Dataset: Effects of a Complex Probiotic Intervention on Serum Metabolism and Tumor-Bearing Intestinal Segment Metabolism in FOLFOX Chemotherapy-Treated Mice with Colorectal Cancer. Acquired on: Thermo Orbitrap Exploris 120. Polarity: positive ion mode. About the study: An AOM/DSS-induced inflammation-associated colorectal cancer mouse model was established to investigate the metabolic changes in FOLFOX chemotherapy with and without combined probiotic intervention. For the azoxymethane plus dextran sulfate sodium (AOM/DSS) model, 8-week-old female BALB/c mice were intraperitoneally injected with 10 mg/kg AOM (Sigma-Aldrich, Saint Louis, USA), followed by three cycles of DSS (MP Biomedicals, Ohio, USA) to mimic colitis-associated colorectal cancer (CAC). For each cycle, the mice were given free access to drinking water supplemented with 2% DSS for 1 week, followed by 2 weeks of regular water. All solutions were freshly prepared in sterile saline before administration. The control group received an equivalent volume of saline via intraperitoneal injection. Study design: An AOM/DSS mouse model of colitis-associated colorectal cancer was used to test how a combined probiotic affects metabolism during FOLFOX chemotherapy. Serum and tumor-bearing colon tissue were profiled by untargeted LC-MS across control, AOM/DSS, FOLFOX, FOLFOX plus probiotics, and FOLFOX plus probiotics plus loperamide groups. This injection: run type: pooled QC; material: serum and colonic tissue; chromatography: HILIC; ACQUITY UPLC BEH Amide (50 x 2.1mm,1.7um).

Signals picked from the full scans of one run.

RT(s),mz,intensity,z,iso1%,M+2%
52,235.119,2.2e5,-,-,-
52,115.050,2.2e5,-,-,-
52,85.040,1.9e5,-,-,-
52,166.050,1.8e5,-,-,-
52,270.112,1.7e5,-,-,-
52,544.340,1.7e5,-,-,-
52,312.217,1.6e5,-,-,-
52,227.994,1.4e5,-,-,-
52,152.071,1.2e5,-,-,-
52,107.967,1.1e5,-,-,-
52,303.124,9.0e4,-,-,-
52,88.076,1.5e6,-,-,-
52,146.980,4.3e5,-,-,-
52,678.470,4.2e5,1,41,-
52,130.065,3.5e5,-,-,-
52,87.055,2.7e5,-,-,-
52,213.038,2.5e5,-,-,-
52,402.358,2.1e5,-,-,-
52,180.088,2.1e5,-,-,-
53,770.482,3.1e5,-,-,-
53,758.498,2.4e5,-,-,-
53,289.064,1.6e5,-,-,-
53,239.164,1.6e5,-,-,-
53,102.055,1.6e5,-,-,-
53,130.050,1.4e5,-,-,-
53,725.559,1.1e5,-,-,-
53,531.308,1.1e5,-,-,-
53,886.555,9.3e4,-,-,-
53,275.277,7.7e4,-,-,-
54,902.576,1.4e6,1,53,24
54,191.077,3.3e5,-,-,-
54,674.438,1.6e5,-,-,-
54,143.082,1.5e5,-,-,-
54,326.080,1.1e5,-,-,-
54,279.232,9.5e4,-,-,-
54,320.103,8.8e4,-,-,-
54,213.059,7.2e5,-,-,-
54,202.217,6.2e5,-,-,-
54,154.098,5.1e5,-,-,-
54,524.371,3.6e5,1,35,-
54,493.293,2.6e5,-,-,-
54,85.028,2.4e5,-,-,-
54,258.108,1.4e5,-,-,-
54,390.156,1.4e5,-,-,-
54,176.090,1.4e5,-,-,-
54,874.543,1.4e5,-,-,-
54,204.077,1.2e5,-,-,-
54,850.565,1.2e5,-,-,-
54,148.072,1.2e5,-,-,-
54,473.266,1.2e5,-,-,-
54,615.487,1.0e5,-,-,-
54,477.311,1.0e5,-,-,-
54,171.055,9.6e4,-,-,-
54,88.503,7.9e4,-,-,-
55,120.066,6.9e5,-,-,-
55,122.081,5.8e5,-,-,-
55,393.225,3.5e5,-,-,-
55,491.277,2.9e5,-,-,-
55,229.033,2.9e5,-,-,-
55,750.564,2.9e5,1,44,-
55,651.443,2.7e5,-,-,-
55,907.530,2.7e5,-,-,-
55,827.567,2.7e5,-,-,-
55,258.984,2.2e5,-,-,-
55,923.504,2.0e5,-,-,-
55,353.232,1.5e5,-,-,-
55,139.123,1.3e5,-,-,-
55,132.066,1.3e5,-,-,-
55,829.679,1.1e5,-,-,-
55,776.232,1.1e5,-,-,-
55,512.307,9.0e4,-,-,-
55,857.586,8.3e4,-,-,-
56,145.076,9.3e5,-,-,-
56,137.046,7.9e5,-,-,-
56,457.023,6.2e5,-,-,-
56,441.049,4.3e5,-,-,-
56,800.550,3.4e5,1,33,-
56,329.140,2.1e5,-,-,-
56,274.958,1.8e5,-,-,-
56,472.997,1.7e5,-,-,-
56,174.066,1.5e5,-,-,-
56,531.270,1.5e5,-,-,-
56,70.029,1.1e5,-,-,-
56,873.560,1.0e5,-,-,-
56,309.123,8.9e4,-,-,-
56,222.058,4.8e5,-,-,-
56,300.253,1.9e5,-,-,-
56,920.586,1.6e5,-,-,-
56,885.553,1.6e5,-,-,-
56,905.590,1.4e5,-,-,-
56,243.010,1.0e5,-,-,-
56,547.244,9.6e4,-,-,-
57,130.159,1.2e6,1,8,-
57,88.022,1.3e5,-,-,-
57,851.638,1.3e5,-,-,-
57,345.134,1.2e5,-,-,-
57,162.076,1.1e5,-,-,-
57,292.158,1.0e5,-,-,-
58,132.102,2.6e5,-,-,-
58,596.416,1.3e5,-,-,-
58,309.095,1.2e5,-,-,-
58,321.060,6.0e5,-,-,-
58,90.055,3.1e5,-,-,-
58,246.134,1.8e5,-,-,-
59,151.061,1.1e6,-,-,-
59,283.104,7.5e5,1,13,-
59,305.085,4.4e5,-,-,-
59,194.139,1.1e5,-,-,-
59,144.066,1.1e5,-,-,-
60,138.055,6.2e5,-,-,-
60,186.076,5.0e5,-,-,-
60,218.212,1.8e5,-,-,-
60,453.344,1.6e5,-,-,-
60,103.039,1.5e5,-,-,-
60,98.975,1.3e5,-,-,-
60,226.069,9.8e4,-,-,-
60,893.561,8.2e4,-,-,-
60,520.509,6.7e4,-,-,-
60,650.439,6.7e5,-,-,-
60,114.091,5.2e5,-,-,-
60,543.038,1.3e5,-,-,-
60,184.003,1.1e5,-,-,-
60,175.985,7.8e4,-,-,-
60,409.183,6.6e4,-,-,-
61,140.002,6.0e5,-,-,-
61,158.013,2.4e5,-,-,-
61,200.997,1.7e5,-,-,-
61,171.055,8.7e4,-,-,-
61,545.035,7.1e4,-,-,-
62,139.050,2.3e6,-,-,-
62,181.028,3.2e5,-,-,-
62,233.092,2.7e5,-,-,-
62,517.205,1.2e5,-,-,-
62,879.580,8.7e4,-,-,-
62,123.092,5.9e4,-,-,-
62,176.071,1.4e6,1,11,-
62,104.107,2.9e5,-,-,-
62,199.999,2.8e5,-,-,-
62,206.081,1.6e5,-,-,-
62,139.915,1.4e5,-,-,-
62,757.593,9.6e4,-,-,-
62,123.941,9.0e4,-,-,-
62,107.967,8.7e4,-,-,-
63,222.020,7.3e5,-,-,-
63,206.046,5.0e5,-,-,-
63,375.130,3.0e5,-,-,-
63,165.051,2.2e5,-,-,-
63,257.090,1.9e5,-,-,-
63,126.066,1.6e5,-,-,-
63,273.064,1.6e5,-,-,-
63,386.200,1.5e5,-,-,-
63,234.101,1.1e5,-,-,-
63,217.097,9.0e4,-,-,-
63,521.338,8.8e4,-,-,-
63,176.983,8.2e4,-,-,-
64,776.558,4.3e5,-,-,-
64,160.060,3.7e5,-,-,-
64,158.973,1.6e5,-,-,-
64,157.975,1.1e5,-,-,-
64,571.461,8.8e4,-,-,-
64,921.591,7.3e4,-,-,-
64,916.575,6.6e4,-,-,-
64,918.569,1.4e5,-,-,-
64,277.068,1.3e5,-,-,-
64,252.003,1.3e5,-,-,-
64,311.074,7.4e4,-,-,-
65,174.185,1.4e6,1,10,-
65,199.001,4.3e5,-,-,-
65,512.468,3.2e5,1,31,-
65,293.029,9.1e4,-,-,-
65,289.091,7.0e4,-,-,-
66,249.028,3.3e5,-,-,-
66,253.141,8.8e4,-,-,-
66,121.032,8.6e4,-,-,-
66,636.423,8.5e4,-,-,-
66,142.035,8.1e4,-,-,-
66,118.069,7.0e4,-,-,-
66,136.062,4.9e5,-,-,-
66,510.452,1.7e5,-,-,-
66,375.036,1.2e5,-,-,-
66,827.606,9.3e4,-,-,-
66,566.514,7.0e4,-,-,-
67,243.097,3.9e5,-,-,-
67,409.199,3.6e5,-,-,-
67,554.324,3.2e5,1,41,-
67,829.619,2.4e5,1,48,-
67,510.356,1.6e5,-,-,-
67,530.324,1.2e5,-,-,-
67,729.597,7.5e4,-,-,-
68,324.059,1.5e6,-,-,-
68,308.085,7.9e5,-,-,-
68,416.301,6.0e5,1,24,-
68,127.098,3.7e5,-,-,-
68,162.066,3.2e5,-,-,-
68,165.066,1.9e5,-,-,-
68,186.066,1.9e5,-,-,-
68,204.086,1.7e5,-,-,-
68,337.142,1.5e5,-,-,-
68,340.991,1.5e5,-,-,-
68,908.535,1.3e5,-,-,-
